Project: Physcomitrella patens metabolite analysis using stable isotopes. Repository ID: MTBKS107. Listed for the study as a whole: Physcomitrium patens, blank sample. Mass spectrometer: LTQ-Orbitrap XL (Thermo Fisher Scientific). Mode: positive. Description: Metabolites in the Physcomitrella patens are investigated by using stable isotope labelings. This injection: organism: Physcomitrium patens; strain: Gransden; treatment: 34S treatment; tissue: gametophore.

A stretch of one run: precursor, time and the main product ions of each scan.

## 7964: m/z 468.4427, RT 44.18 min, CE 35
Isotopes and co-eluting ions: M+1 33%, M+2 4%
# mass/charge, rel_int
311.368, 0.223
328.229, 0.092
368.384, 1.000
369.347, 0.253
412.355, 0.049

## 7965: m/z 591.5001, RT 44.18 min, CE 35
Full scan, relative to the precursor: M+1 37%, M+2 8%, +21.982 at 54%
# mass/charge, rel_int
261.200, 0.325
299.371, 0.023
313.296, 0.668
317.317, 0.166
335.322, 0.595
573.392, 1.000

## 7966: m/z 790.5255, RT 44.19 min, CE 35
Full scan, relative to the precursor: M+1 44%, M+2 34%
# mass/charge, rel_int
362.378, 0.069
496.355, 0.071
534.413, 0.119
647.585, 0.156
648.467, 0.775
649.451, 0.694
650.496, 0.173
690.294, 0.102
771.578, 0.173
772.450, 1.000

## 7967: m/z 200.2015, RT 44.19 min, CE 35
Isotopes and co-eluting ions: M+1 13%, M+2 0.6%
# mass/charge, rel_int
73.990, 0.140
88.068, 1.000
89.084, 0.577
102.058, 0.744
103.102, 0.541
116.026, 0.310
117.109, 0.303
130.131, 0.094
131.075, 0.157
145.154, 0.099

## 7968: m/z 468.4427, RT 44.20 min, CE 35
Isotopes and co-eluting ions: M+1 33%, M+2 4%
# mass/charge, rel_int
328.309, 0.087
329.405, 0.093
369.425, 1.000
412.324, 0.028
413.277, 0.068
451.480, 0.025

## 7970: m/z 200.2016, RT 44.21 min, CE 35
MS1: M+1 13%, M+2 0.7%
# mass/charge, rel_int
73.995, 0.144
83.105, 0.066
88.050, 1.000
89.065, 0.047
100.110, 0.052
102.070, 0.728
103.103, 0.060
116.136, 0.301
130.159, 0.111
144.189, 0.057

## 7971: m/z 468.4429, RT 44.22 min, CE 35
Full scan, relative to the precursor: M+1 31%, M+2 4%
# mass/charge, rel_int
311.338, 0.211
328.319, 0.101
368.373, 1.000
412.419, 0.046

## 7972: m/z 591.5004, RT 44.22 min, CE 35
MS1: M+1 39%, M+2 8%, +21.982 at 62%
# mass/charge, rel_int
243.256, 0.071
261.206, 0.290
279.347, 0.029
299.349, 0.027
313.369, 0.636
317.284, 0.142
335.306, 0.567
499.256, 0.023
573.441, 1.000

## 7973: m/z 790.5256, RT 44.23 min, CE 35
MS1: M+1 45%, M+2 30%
# mass/charge, rel_int
496.371, 0.058
534.381, 0.049
647.472, 0.175
648.456, 1.000
649.479, 0.726
650.470, 0.130
690.438, 0.105
754.618, 0.070
771.736, 0.199
772.573, 0.796

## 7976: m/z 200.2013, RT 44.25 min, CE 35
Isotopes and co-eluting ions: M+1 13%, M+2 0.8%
# mass/charge, rel_int
70.967, 0.096
74.076, 0.135
88.031, 1.000
89.083, 0.044
95.131, 0.031
100.115, 0.059
102.051, 0.798
103.111, 0.050
116.053, 0.318
130.094, 0.129

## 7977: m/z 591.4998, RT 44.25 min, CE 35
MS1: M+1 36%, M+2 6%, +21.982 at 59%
# mass/charge, rel_int
243.250, 0.087
261.265, 0.401
279.171, 0.049
313.303, 0.796
317.370, 0.201
335.272, 0.677
499.326, 0.025
531.597, 0.025
572.942, 0.121
573.571, 1.000

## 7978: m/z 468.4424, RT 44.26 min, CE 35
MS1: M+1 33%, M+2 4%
# mass/charge, rel_int
311.357, 0.209
327.748, 0.030
328.404, 0.090
368.334, 1.000
412.326, 0.059

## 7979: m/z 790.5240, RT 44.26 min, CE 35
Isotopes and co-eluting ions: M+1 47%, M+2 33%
# mass/charge, rel_int
496.326, 0.091
534.342, 0.078
647.715, 0.301
648.524, 1.000
649.468, 0.830
650.446, 0.161
690.456, 0.104
754.460, 0.081
771.832, 0.251
772.543, 0.910

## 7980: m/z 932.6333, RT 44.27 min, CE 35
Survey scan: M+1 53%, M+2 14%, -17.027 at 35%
# mass/charge, rel_int
313.341, 0.197
573.443, 0.258
591.166, 1.000
653.361, 0.209
655.440, 0.211
681.481, 0.222
683.669, 0.108
729.943, 0.191
753.270, 0.112
898.266, 0.136

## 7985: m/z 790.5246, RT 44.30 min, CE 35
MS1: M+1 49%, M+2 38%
# mass/charge, rel_int
362.353, 0.062
534.424, 0.055
647.709, 0.244
648.486, 1.000
649.370, 0.793
650.401, 0.153
690.460, 0.137
754.461, 0.061
771.933, 0.262
772.564, 0.761

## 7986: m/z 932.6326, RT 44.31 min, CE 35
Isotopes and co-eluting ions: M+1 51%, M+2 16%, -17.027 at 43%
# mass/charge, rel_int
313.289, 0.111
335.227, 0.108
573.511, 0.375
591.361, 1.000
653.495, 0.277
655.443, 0.265
681.574, 0.175
775.216, 0.106
873.616, 0.122
914.353, 0.079

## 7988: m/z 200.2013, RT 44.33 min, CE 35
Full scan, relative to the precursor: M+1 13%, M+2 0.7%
# mass/charge, rel_int
71.034, 0.080
74.050, 0.121
83.102, 0.047
88.031, 1.000
96.985, 0.040
100.066, 0.050
102.043, 0.765
116.081, 0.304
130.112, 0.116
144.100, 0.059

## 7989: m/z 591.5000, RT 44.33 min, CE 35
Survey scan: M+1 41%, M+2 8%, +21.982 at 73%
# mass/charge, rel_int
261.302, 0.343
279.340, 0.034
313.324, 0.708
317.384, 0.178
335.276, 0.605
499.359, 0.021
573.443, 1.000

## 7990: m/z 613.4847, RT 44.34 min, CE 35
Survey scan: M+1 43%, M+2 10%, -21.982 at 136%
# mass/charge, rel_int
285.329, 0.066
287.225, 0.129
309.269, 0.111
501.346, 0.053
503.472, 0.125
515.501, 0.079
521.473, 0.382
529.341, 0.067
539.363, 0.111
595.448, 1.000

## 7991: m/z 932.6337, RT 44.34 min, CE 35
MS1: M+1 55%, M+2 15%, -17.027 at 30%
# mass/charge, rel_int
335.292, 0.379
573.548, 0.533
591.179, 1.000
653.555, 0.358
655.106, 0.136
681.386, 0.158
796.476, 0.146
851.490, 0.129
913.405, 0.319
914.531, 0.358

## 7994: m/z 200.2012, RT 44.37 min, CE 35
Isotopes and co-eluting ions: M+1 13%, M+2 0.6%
# mass/charge, rel_int
68.991, 0.045
70.995, 0.115
74.017, 0.161
88.019, 1.000
89.068, 0.046
100.019, 0.062
102.041, 0.861
103.029, 0.046
116.050, 0.326
130.138, 0.095

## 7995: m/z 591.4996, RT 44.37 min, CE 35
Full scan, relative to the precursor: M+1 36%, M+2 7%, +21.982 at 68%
# mass/charge, rel_int
243.290, 0.082
261.214, 0.315
299.341, 0.026
313.293, 0.731
317.287, 0.188
335.286, 0.616
573.388, 1.000

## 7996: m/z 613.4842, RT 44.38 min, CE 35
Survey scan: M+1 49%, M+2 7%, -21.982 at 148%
# mass/charge, rel_int
287.260, 0.127
309.312, 0.132
311.351, 0.064
313.339, 0.059
503.453, 0.120
521.517, 0.390
529.505, 0.094
539.383, 0.115
577.585, 0.062
595.432, 1.000

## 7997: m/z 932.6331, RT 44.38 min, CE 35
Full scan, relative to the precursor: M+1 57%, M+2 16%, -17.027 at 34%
# mass/charge, rel_int
313.341, 0.149
335.286, 0.077
573.264, 0.375
591.292, 1.000
673.697, 0.091
681.360, 0.274
850.995, 0.130
869.582, 0.107
895.733, 0.086
914.277, 0.115

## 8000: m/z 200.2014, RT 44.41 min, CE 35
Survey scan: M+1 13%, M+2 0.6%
# mass/charge, rel_int
71.103, 0.091
74.089, 0.144
88.020, 1.000
89.098, 0.049
100.064, 0.050
102.106, 0.814
103.091, 0.052
116.058, 0.298
130.110, 0.149
144.153, 0.068

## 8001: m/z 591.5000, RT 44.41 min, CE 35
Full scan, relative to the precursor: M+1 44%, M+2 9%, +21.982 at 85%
# mass/charge, rel_int
261.176, 0.320
279.257, 0.027
299.346, 0.030
313.375, 0.677
317.229, 0.161
335.310, 0.645
499.519, 0.022
573.388, 1.000

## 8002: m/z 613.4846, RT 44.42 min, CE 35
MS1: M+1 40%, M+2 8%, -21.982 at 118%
# mass/charge, rel_int
285.319, 0.051
287.336, 0.122
309.328, 0.112
311.363, 0.053
503.540, 0.126
521.525, 0.385
529.481, 0.066
539.483, 0.100
577.457, 0.053
595.433, 1.000

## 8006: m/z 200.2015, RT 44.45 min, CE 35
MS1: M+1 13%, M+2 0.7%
# mass/charge, rel_int
71.106, 0.096
73.938, 0.129
83.094, 0.049
88.040, 1.000
97.080, 0.042
100.035, 0.056
102.057, 0.812
116.059, 0.339
130.139, 0.127
144.149, 0.050

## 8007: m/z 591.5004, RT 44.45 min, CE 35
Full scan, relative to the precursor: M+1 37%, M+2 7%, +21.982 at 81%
# mass/charge, rel_int
261.244, 0.320
279.270, 0.032
313.383, 0.728
317.295, 0.176
335.283, 0.641
517.417, 0.022
573.399, 1.000

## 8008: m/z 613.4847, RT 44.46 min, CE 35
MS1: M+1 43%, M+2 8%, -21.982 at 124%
# mass/charge, rel_int
269.285, 0.060
287.227, 0.109
309.322, 0.099
503.468, 0.108
515.509, 0.053
521.486, 0.437
529.520, 0.069
539.490, 0.101
577.425, 0.064
595.440, 1.000
